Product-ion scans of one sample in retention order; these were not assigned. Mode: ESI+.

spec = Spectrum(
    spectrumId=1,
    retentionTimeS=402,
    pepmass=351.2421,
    mz=[351.2472, 349.2738, 349.1747, 347.1716, 338.8990, 333.1541, 332.2953, 261.0945, 257.1075, 228.8607, 173.0964, 98.0954],
    intensity=[100.00, 9.77, 20.02, 6.77, 11.56, 6.39, 6.39, 6.48, 9.02, 6.02, 7.42, 7.42]
)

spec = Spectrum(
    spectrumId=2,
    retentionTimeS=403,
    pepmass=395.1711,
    mz=[393.2906, 379.2901, 373.4031, 367.8630, 356.1035, 348.3277, 333.2311, 324.2552, 315.2233, 310.3029, 303.1796, 294.2597, 291.1628, 289.2231, 272.1947, 271.1988, 269.1812, 266.9877, 233.1339, 171.0041, 135.1156, 89.0594],
    intensity=[31.93, 36.50, 28.52, 30.81, 36.89, 92.38, 53.61, 28.91, 100.00, 33.47, 26.25, 27.00, 27.37, 23.57, 31.18, 19.40, 20.91, 34.59, 18.63, 39.92, 38.79, 32.32]
)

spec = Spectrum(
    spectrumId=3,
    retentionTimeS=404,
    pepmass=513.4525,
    mz=[511.3167, 496.4514, 495.4510, 483.4409, 482.4359, 481.4320, 465.4183, 449.4123, 426.3789, 425.3757, 424.3745, 393.3524, 392.3511, 391.3644, 366.3292, 166.1580],
    intensity=[7.23, 4.53, 5.78, 4.92, 41.21, 100.00, 3.85, 8.33, 5.17, 10.57, 34.77, 7.67, 24.01, 19.37, 3.54, 3.90]
)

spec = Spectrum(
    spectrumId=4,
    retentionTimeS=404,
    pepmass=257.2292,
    mz=[252.2277, 245.1491, 239.1456, 238.2183, 230.9219, 225.2068, 210.1853, 196.1783, 168.9753, 138.1266, 90.1040],
    intensity=[9.16, 13.55, 7.97, 20.85, 14.48, 100.00, 16.87, 12.48, 6.11, 9.83, 12.62]
)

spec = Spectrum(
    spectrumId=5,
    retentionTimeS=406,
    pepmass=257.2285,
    mz=[253.8118, 252.2302, 243.2231, 241.2325, 241.2086, 239.1497, 238.2117, 234.2266, 225.9853, 225.2052, 219.1955, 210.1806, 200.1543, 199.1689, 196.1697, 189.0204, 149.0125, 95.0847, 90.1131, 90.0915],
    intensity=[9.50, 79.20, 22.17, 50.24, 38.01, 20.36, 87.35, 31.67, 23.54, 100.00, 39.82, 26.71, 33.94, 29.86, 30.76, 28.96, 27.15, 57.91, 32.57, 62.89]
)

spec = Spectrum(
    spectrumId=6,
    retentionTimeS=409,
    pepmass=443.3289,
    mz=[443.3350, 428.8419, 423.2784, 419.1653, 418.4964, 388.7695, 387.3027, 385.7568, 384.8448, 382.2711, 378.2356, 369.8771, 364.3664, 307.2053, 271.9297, 255.2226, 168.1330, 159.1186, 157.0944, 155.0691, 129.0610, 89.0586],
    intensity=[100.00, 7.34, 6.81, 9.13, 11.64, 7.70, 6.35, 6.98, 7.43, 6.18, 8.15, 6.09, 10.21, 7.70, 6.00, 10.65, 7.43, 7.43, 6.18, 8.06, 6.45, 12.18]
)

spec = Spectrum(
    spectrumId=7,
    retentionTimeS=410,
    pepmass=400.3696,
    mz=[400.3753, 398.2867, 385.2899, 383.3680, 378.0213, 377.6733, 376.8932, 346.8277, 339.2575, 312.2993, 311.2932, 310.3074, 273.8429, 265.8786, 239.2318, 229.0553, 193.1550, 187.1489, 187.0919, 154.1072, 107.0701, 98.1023],
    intensity=[100.00, 4.50, 6.79, 3.91, 4.45, 4.35, 3.96, 4.40, 12.12, 6.30, 67.97, 2.93, 6.01, 3.23, 4.30, 4.89, 4.30, 4.50, 3.27, 5.62, 4.98, 5.42]
)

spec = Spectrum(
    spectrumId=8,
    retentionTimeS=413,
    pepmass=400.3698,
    mz=[398.2469, 385.2929, 360.2110, 342.9859, 339.2669, 314.3126, 312.2967, 311.2932, 293.1332, 276.6994, 268.2213, 255.2369, 239.0995, 233.0565, 167.0075, 135.1110, 82.0700],
    intensity=[3.47, 4.89, 4.46, 4.15, 5.27, 4.77, 29.11, 100.00, 5.27, 6.01, 4.95, 5.57, 3.59, 3.22, 5.45, 3.84, 4.15]
)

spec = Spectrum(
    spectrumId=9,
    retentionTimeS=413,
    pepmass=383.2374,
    mz=[360.7343, 348.0040, 336.3193, 324.3271, 304.2844, 303.2854, 292.1947, 289.2551, 283.1895, 221.1047, 212.1328, 212.1055, 189.0208, 187.0227, 183.1183, 177.0137, 129.0910, 125.0823, 108.0724, 107.0709, 99.1228, 97.0638],
    intensity=[16.97, 12.98, 11.82, 13.65, 11.65, 37.60, 12.48, 13.31, 11.48, 16.31, 10.15, 11.15, 14.48, 30.44, 14.31, 13.65, 14.98, 14.64, 14.64, 100.00, 12.82, 9.99]
)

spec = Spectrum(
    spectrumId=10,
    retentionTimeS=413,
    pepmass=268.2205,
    mz=[253.2147, 252.7186, 252.2087, 251.2394, 168.1332, 90.0905, 90.0761],
    intensity=[42.77, 53.08, 100.00, 35.57, 34.01, 72.66, 30.42]
)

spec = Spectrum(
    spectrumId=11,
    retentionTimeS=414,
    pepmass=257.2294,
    mz=[252.2336, 241.2200, 238.2160, 226.2068, 225.2068, 224.1980, 210.1852, 189.1656, 182.1533, 165.1745, 135.1098, 91.1077, 90.0925],
    intensity=[4.09, 18.21, 6.75, 5.72, 100.00, 8.50, 8.62, 3.25, 6.28, 3.63, 3.53, 3.16, 18.53]
)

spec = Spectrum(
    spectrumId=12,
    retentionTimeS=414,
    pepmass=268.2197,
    mz=[259.0308, 252.2241, 250.9499, 189.1179, 181.0662, 91.1136],
    intensity=[31.52, 100.00, 29.69, 39.72, 34.69, 36.52]
)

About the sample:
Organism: Homo sapiens
MS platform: maXis
Preparation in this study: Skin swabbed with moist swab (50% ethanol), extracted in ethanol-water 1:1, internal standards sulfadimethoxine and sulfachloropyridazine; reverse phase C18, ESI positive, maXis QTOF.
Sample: extract: ethanol-water 1:1; material: facial skin swab; clinical group: healthy; method: C18 reverse phase, ESI positive, maXis
Project: Shiseido skin samples
